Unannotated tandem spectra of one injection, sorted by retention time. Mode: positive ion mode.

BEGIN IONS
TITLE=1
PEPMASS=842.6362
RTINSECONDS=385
184.0746 16
657.5733 5
784.5840 100
790.5735 7
842.6336 19
END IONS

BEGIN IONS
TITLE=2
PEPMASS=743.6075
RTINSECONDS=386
601.5193 10
602.5221 100
END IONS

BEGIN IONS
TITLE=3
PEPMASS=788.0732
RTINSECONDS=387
184.0746 100
185.0777 37
186.0790 26
387.2916 14
388.2631 5
602.5223 5
633.5236 5
773.5840 3
774.5875 86
785.0986 4
END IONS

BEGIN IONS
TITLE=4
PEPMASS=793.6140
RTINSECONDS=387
184.0748 48
185.0777 14
186.0790 8
651.5338 11
652.5382 100
787.5945 35
791.0712 3
END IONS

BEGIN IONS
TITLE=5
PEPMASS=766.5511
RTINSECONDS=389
184.0735 48
339.2903 13
526.3293 6
625.5170 100
764.1491 5
END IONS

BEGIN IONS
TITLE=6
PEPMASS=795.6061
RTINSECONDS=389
184.0741 40
654.5444 5
772.5856 100
END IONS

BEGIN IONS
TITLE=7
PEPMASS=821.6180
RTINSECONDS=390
184.0738 73
185.0766 11
753.4844 3
796.5847 34
811.6002 5
812.6074 100
END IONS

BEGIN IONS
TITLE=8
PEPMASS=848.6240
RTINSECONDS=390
184.0737 18
790.5745 46
812.6071 6
821.5880 100
END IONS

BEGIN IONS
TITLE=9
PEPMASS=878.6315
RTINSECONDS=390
184.0736 17
575.5007 3
790.5727 100
812.6055 4
820.5819 23
821.5891 75
848.6090 31
848.7607 4
878.6425 3
END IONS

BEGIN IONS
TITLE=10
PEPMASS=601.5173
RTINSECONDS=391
247.2421 2
252.2669 3
264.2678 33
282.2804 3
282.2946 1
308.2921 3
518.5259 1
530.5258 4
548.5371 41
566.5457 5
601.5201 100
END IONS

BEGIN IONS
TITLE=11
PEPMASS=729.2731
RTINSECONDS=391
252.2695 4
264.2693 18
530.5268 4
548.5408 27
601.5186 100
END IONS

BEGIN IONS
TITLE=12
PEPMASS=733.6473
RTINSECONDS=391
184.0735 100
185.0764 36
186.0778 15
601.5191 5
715.5996 7
731.2956 4
END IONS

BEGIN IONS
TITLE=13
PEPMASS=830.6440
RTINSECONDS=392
184.0736 33
772.5831 17
816.5906 100
END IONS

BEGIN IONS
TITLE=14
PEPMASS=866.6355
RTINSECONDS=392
184.0727 27
681.5823 10
772.5815 36
786.4777 19
808.5809 73
816.5897 100
830.5668 14
830.6331 5
846.6014 51
866.6294 16
END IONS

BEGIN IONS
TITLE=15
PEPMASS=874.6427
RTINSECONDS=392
184.0733 19
681.5767 17
772.5825 17
786.4789 16
808.5843 71
816.5894 100
830.5724 10
846.5970 22
866.5859 15
866.6460 7
874.6513 14
END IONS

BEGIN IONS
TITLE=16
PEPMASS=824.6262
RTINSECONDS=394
184.0729 46
185.0759 5
766.5734 100
767.5759 59
END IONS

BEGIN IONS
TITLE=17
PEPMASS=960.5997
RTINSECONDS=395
184.0726 14
766.5724 100
796.5817 56
824.6055 15
854.5933 3
854.6381 6
960.6005 14
END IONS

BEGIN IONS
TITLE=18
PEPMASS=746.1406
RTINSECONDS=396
184.0723 72
185.0755 22
186.0765 9
735.5735 3
736.5742 100
END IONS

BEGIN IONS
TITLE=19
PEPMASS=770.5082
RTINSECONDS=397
184.0723 77
185.0755 21
186.0770 8
628.5334 3
629.5386 18
727.4655 11
761.5892 4
762.5915 100
END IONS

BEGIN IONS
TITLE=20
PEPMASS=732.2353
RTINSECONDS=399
184.0717 74
185.0748 4
589.5176 100
590.5200 3
591.5256 4
704.5587 31
730.5411 67
END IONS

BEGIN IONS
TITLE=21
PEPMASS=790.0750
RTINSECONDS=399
292.2975 10
385.2725 100
390.2753 35
633.5237 13
774.5381 22
END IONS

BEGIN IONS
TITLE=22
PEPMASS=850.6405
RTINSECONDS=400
184.0715 19
792.5905 17
804.5873 38
822.5992 100
850.6304 5
END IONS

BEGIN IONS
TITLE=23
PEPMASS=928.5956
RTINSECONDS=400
184.0721 20
577.5088 4
734.5695 32
792.5903 62
804.5913 34
822.6000 100
850.6293 17
928.6074 10
END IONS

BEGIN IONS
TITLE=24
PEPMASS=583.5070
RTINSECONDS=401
67.0569 1
81.0732 1
131.0851 1
135.1157 2
149.1304 1
149.1441 1
157.0997 1
159.1177 1
163.1463 1
201.1616 1
203.1793 3
269.2246 1
279.2669 11
287.2354 1
484.2808 31
565.4866 5
581.6640 3
583.5080 100
END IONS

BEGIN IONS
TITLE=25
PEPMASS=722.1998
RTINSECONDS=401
279.2690 14
305.2878 6
484.2837 28
583.4550 3
583.5095 100
633.5262 58
END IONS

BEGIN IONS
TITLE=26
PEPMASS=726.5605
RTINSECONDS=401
203.1803 8
204.1837 4
266.2852 15
269.2274 5
279.2693 9
361.2747 100
362.2777 66
363.2806 46
364.2623 61
365.2647 38
366.2676 20
485.2856 6
486.2880 5
583.5076 17
584.5129 6
585.5154 38
708.5198 6
724.5258 21
END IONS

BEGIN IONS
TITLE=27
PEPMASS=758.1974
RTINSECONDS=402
184.0730 32
327.2887 11
613.5177 100
726.5313 16
754.5379 69
END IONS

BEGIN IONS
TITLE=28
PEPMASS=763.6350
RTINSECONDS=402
184.0738 100
185.0766 37
186.0779 24
187.0807 3
385.2736 5
386.2772 6
761.1797 6
761.5882 9
END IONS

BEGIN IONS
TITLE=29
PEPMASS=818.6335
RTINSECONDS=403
184.0737 21
760.5839 100
796.5998 10
END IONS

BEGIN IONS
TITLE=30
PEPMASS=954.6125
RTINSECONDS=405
184.0729 17
653.5406 3
760.5848 100
794.6036 42
954.6138 27
END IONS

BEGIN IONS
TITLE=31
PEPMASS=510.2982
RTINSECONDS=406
151.0762 2
163.1500 4
165.0904 3
193.0944 9
197.1266 1
249.1416 1
289.2907 2
307.2987 4
403.3553 6
417.3736 11
445.3716 28
510.2967 100
END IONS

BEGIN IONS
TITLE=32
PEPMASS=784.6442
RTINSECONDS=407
184.0730 100
185.0763 4
724.4926 4
782.1030 3
END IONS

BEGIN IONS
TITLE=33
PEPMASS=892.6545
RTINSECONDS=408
184.0726 21
784.5831 100
834.5985 68
892.6490 13
END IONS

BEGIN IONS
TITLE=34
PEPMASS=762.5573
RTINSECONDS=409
184.0739 13
185.0768 3
186.0780 1
293.2838 1
378.2777 15
385.2744 33
508.2835 2
621.5244 9
744.5317 1
745.6230 1
748.5854 8
756.5883 6
762.5638 100
END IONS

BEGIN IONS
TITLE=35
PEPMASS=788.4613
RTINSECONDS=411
184.0731 100
185.0759 36
186.0776 13
387.2904 6
760.5859 4
776.5610 15
786.1147 9
END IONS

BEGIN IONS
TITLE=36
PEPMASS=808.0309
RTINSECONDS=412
184.0726 21
651.5323 100
END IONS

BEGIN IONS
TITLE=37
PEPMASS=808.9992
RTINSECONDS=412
146.9811 4
184.0726 33
603.5349 7
625.5186 24
651.5332 100
652.5339 6
749.5054 30
786.6024 3
787.6151 4
806.5939 61
END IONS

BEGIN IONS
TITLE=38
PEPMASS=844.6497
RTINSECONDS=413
184.0731 14
649.5170 4
773.5053 3
786.5999 100
813.6115 20
832.5828 18
844.6523 19
END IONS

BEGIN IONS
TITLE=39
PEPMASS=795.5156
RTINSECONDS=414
184.0731 13
185.0757 4
652.5370 16
653.5401 26
654.5461 100
789.6091 53
END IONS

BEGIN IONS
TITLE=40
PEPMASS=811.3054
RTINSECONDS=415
184.0729 100
185.0755 12
654.5486 7
795.5723 7
809.0326 6
END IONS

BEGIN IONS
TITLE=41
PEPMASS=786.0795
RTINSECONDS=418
184.0726 100
627.5323 32
783.5773 23
END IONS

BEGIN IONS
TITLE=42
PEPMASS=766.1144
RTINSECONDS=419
378.2749 27
387.2890 65
388.2925 6
603.5333 58
623.5394 19
764.5557 100
END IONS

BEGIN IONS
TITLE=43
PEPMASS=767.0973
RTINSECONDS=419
164.0066 4
184.0734 16
280.3034 4
361.2704 3
378.2761 25
387.2887 60
388.2932 14
510.3031 3
603.5331 70
623.5360 20
623.5682 5
624.5349 5
625.5219 17
723.4873 5
764.5544 100
765.5304 3
765.5661 19
END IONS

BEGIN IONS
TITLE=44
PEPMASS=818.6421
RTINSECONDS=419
184.0732 100
550.3270 5
633.5806 6
649.5163 13
677.5457 9
747.4948 7
760.5824 18
766.5526 3
790.5424 72
816.0139 6
END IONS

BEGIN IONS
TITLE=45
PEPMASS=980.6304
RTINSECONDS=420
184.0728 11
627.5328 6
768.5539 6
786.5995 100
818.6011 4
848.6126 19
962.5822 7
980.6276 25
END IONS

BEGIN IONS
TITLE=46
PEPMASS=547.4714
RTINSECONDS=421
57.0732 3
133.1015 1
135.1189 1
161.1321 1
193.0181 2
262.2530 16
263.2552 22
265.2719 4
285.2418 10
305.1379 14
305.1493 3
545.7559 4
547.4780 100
END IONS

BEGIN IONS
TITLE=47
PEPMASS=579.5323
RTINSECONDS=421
193.0161 2
250.2536 2
253.2484 2
262.2516 5
263.2552 4
264.2711 2
265.2724 2
280.2568 2
305.1453 4
547.4732 48
547.5238 15
547.5568 2
577.7053 3
579.5358 100
END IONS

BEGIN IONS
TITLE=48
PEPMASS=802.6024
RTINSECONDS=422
184.0730 18
603.5344 22
653.5486 4
654.5531 7
655.5569 41
744.5875 100
796.5887 31
802.6128 74
END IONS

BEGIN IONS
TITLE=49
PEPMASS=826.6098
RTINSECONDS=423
184.0731 15
185.0763 3
186.0780 1
603.5349 9
627.5333 11
655.5568 1
744.5876 31
768.5539 12
802.6102 19
826.6198 100
END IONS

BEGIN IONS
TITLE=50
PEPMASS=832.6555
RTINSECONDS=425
184.0731 24
649.5165 3
773.5056 3
774.5973 25
824.6151 100
832.6517 4
END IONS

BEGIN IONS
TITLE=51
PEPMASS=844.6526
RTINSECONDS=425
184.0726 17
649.5135 3
774.5990 15
786.5990 100
824.6138 24
832.5840 21
END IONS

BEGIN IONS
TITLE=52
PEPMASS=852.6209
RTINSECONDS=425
184.0732 21
653.5494 5
774.6003 4
786.6003 100
794.5969 22
824.6147 9
832.5820 6
844.6304 34
852.6308 16
END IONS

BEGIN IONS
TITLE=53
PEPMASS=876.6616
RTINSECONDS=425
184.0724 23
653.5541 3
683.5996 4
786.5967 23
794.6059 10
810.5994 100
818.6060 53
844.6232 7
852.6287 6
868.6521 16
876.6559 10
END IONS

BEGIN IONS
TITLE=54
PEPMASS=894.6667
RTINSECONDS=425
184.0732 29
577.5187 4
603.5273 5
683.6009 3
786.5966 22
794.5961 5
794.6239 5
810.5955 95
818.6036 100
836.6168 76
844.6423 9
852.6469 10
868.6521 14
876.6616 10
876.7969 10
894.6715 15
END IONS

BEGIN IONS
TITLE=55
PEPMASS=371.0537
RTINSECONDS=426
116.9691 8
132.9686 6
134.9776 4
152.9898 4
159.0266 14
195.0368 100
268.9503 9
310.9989 6
329.0113 24
353.0433 24
353.0655 3
371.0534 61
END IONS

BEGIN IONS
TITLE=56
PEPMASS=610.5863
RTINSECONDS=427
59.0643 22
264.2686 2
311.2588 5
337.2735 6
338.2761 1
339.2847 1
534.5217 5
552.5304 1
573.4844 11
575.4913 2
591.4946 2
608.5233 5
608.6537 1
610.5862 100
END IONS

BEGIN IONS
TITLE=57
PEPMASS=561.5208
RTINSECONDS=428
57.0723 2
67.0559 2
83.0879 2
95.0869 2
97.1028 2
105.0755 2
135.1191 6
149.1356 3
161.1322 2
264.2682 50
265.2531 2
279.2687 8
287.2730 2
305.2854 8
516.5059 26
516.5288 10
543.5173 4
561.5234 100
END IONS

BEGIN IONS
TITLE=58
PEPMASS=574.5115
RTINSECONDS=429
264.2698 24
279.2664 12
305.2834 4
516.5126 17
543.5121 4
561.5211 89
574.5126 100
END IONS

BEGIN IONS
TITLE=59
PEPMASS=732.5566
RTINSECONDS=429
184.0735 100
185.0764 4
264.2703 8
516.5117 7
561.5244 35
566.5504 18
574.5143 76
584.5550 19
591.5341 60
END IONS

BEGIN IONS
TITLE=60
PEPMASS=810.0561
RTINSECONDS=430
184.0741 30
800.5401 5
800.6161 100
END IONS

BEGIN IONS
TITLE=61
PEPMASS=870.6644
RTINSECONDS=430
184.0743 31
812.6157 100
870.6672 10
END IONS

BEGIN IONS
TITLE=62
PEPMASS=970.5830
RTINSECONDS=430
184.0739 11
385.2729 3
776.5578 15
812.6146 100
870.6687 10
970.5834 14
END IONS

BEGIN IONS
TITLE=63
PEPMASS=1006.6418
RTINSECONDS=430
184.0737 5
385.2733 7
392.2944 4
776.5535 25
812.6152 100
870.6638 7
970.5842 17
1006.6407 15
END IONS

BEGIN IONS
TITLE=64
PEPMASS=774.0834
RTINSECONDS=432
184.0736 17
292.3012 7
339.2903 100
390.2771 35
587.5373 16
728.5569 48
END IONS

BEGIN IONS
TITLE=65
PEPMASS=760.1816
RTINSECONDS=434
184.0731 100
337.2740 15
339.2892 5
361.2731 4
618.5524 6
623.5038 6
641.5139 12
658.5366 27
END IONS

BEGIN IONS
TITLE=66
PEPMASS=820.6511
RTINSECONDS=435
184.0735 24
762.5990 100
END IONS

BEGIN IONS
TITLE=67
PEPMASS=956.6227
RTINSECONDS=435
184.0735 11
762.6010 100
820.6207 10
956.6302 24
END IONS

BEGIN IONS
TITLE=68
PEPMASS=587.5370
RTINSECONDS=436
133.1047 3
135.1191 3
147.1177 3
245.2249 3
305.2867 7
307.2989 9
361.2749 67
441.2356 4
484.2833 98
502.2578 5
502.2904 24
502.3189 4
587.5422 100
END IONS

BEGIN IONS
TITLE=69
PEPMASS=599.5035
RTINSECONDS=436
263.2363 2
287.2404 1
301.2582 1
305.2851 1
307.3054 2
337.2733 2
339.2924 1
361.2767 10
484.2815 17
502.2991 7
507.4588 1
543.4928 1
569.5302 1
587.5400 29
599.5014 100
END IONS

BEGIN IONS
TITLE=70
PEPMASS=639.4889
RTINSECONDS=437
335.2589 15
337.2733 100
339.2905 20
525.4691 4
599.5026 95
617.5124 79
634.5415 71
639.4924 33
END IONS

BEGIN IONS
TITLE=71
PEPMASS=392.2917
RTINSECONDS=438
55.0578 2
69.0742 3
149.0212 15
150.0284 16
294.3130 63
294.3323 9
392.2909 100
END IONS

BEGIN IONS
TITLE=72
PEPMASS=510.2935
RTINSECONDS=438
149.0179 3
149.0313 5
150.0295 6
195.0363 5
286.9025 3
294.3139 52
392.2934 88
467.2499 4
510.2993 100
END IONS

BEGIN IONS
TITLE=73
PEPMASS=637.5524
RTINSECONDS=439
307.2995 10
337.2723 4
338.2792 3
339.2829 3
392.2923 4
510.2993 6
577.7073 3
579.5328 100
601.5101 9
619.5277 8
637.5540 80
END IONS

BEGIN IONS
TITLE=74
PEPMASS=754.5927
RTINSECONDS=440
203.1803 4
269.2272 4
294.3154 9
307.2991 5
339.2892 20
361.2743 88
362.2778 28
363.2804 17
365.3047 6
392.2936 51
393.2965 17
394.3000 9
416.2927 12
611.5381 21
613.5522 100
734.5452 4
752.5580 100
752.6425 4
END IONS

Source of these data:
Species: Rattus norvegicus
Preparation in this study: Lipid extraction from supraspinatus muscle.
Time: 60 days after surgery
Material: supraspinatus muscle
Health: rotator cuff tear
Setting: left shoulder
Project: Metabolomics Workbench ST000666 - GNPS - Rat Rotator Cuff Lipidomics
MassIVE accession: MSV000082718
